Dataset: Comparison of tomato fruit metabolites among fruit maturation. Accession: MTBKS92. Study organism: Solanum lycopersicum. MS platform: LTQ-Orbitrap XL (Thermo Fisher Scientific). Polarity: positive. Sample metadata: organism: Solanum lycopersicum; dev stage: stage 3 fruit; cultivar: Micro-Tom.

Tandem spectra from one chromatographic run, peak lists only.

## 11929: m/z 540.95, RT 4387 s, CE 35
strong (>30%): 534.75
medium (5-30%): 326.88 522.91

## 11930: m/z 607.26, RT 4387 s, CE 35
strong (>30%): 607.06
weak (<5%): 395.08

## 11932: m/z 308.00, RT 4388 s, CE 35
strong (>30%): 307.63
weak (<5%): 243.78 265.70 266.77 289.69 298.69

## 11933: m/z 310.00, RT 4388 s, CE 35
strong (>30%): 309.68
weak (<5%): 267.65

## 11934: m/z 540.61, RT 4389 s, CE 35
strong (>30%): 534.68
medium (5-30%): 326.90 522.80

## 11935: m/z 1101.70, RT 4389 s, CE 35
strong (>30%): 665.03 666.05 1044.12 1084.27
medium (5-30%): 485.13 647.06 648.12 892.25 893.15 1043.34

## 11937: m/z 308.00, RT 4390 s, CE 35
strong (>30%): 307.69
weak (<5%): 265.68

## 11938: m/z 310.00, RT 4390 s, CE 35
strong (>30%): 309.69
weak (<5%): 267.62

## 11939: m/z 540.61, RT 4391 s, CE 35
strong (>30%): 534.73
medium (5-30%): 326.87 522.80
weak (<5%): 536.01

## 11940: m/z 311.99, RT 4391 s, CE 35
strong (>30%): 311.67
weak (<5%): 269.65

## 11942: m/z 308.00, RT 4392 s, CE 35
strong (>30%): 307.70
weak (<5%): 265.68

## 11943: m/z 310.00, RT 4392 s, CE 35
strong (>30%): 309.67
weak (<5%): 267.73

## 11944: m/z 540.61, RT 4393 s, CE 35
strong (>30%): 534.72
medium (5-30%): 327.01 522.88
weak (<5%): 522.26 525.41

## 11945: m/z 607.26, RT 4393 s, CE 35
strong (>30%): 607.05

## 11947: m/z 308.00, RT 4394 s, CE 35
strong (>30%): 307.69
weak (<5%): 265.63

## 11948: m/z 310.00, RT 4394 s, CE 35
strong (>30%): 309.70
weak (<5%): 267.68

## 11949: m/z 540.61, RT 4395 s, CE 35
strong (>30%): 534.75
medium (5-30%): 326.90 522.94

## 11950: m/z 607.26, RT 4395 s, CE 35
strong (>30%): 607.00

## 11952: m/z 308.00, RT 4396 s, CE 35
strong (>30%): 307.68
weak (<5%): 265.72

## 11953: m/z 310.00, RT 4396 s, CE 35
strong (>30%): 309.65
weak (<5%): 207.85 267.63 281.77 289.22 291.96

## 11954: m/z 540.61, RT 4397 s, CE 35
strong (>30%): 534.75
medium (5-30%): 326.96 522.82

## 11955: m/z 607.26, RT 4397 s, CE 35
strong (>30%): 607.02
weak (<5%): 395.90

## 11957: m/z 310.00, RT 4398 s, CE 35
strong (>30%): 309.62
weak (<5%): 251.96 267.66 268.78 281.76 291.87

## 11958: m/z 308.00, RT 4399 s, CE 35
strong (>30%): 307.64
weak (<5%): 265.60 266.83 270.93 290.08 290.89

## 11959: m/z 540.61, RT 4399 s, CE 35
strong (>30%): 534.70
medium (5-30%): 326.89 522.76
weak (<5%): 536.46

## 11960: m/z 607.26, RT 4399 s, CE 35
strong (>30%): 607.00

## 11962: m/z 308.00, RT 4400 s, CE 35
strong (>30%): 307.67
weak (<5%): 265.68

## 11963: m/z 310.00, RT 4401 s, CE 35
strong (>30%): 309.66
weak (<5%): 245.73 250.27 267.70 281.73 300.74

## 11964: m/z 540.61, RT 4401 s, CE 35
strong (>30%): 534.75
medium (5-30%): 326.97 522.83
weak (<5%): 536.48

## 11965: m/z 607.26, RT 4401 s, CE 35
strong (>30%): 607.06
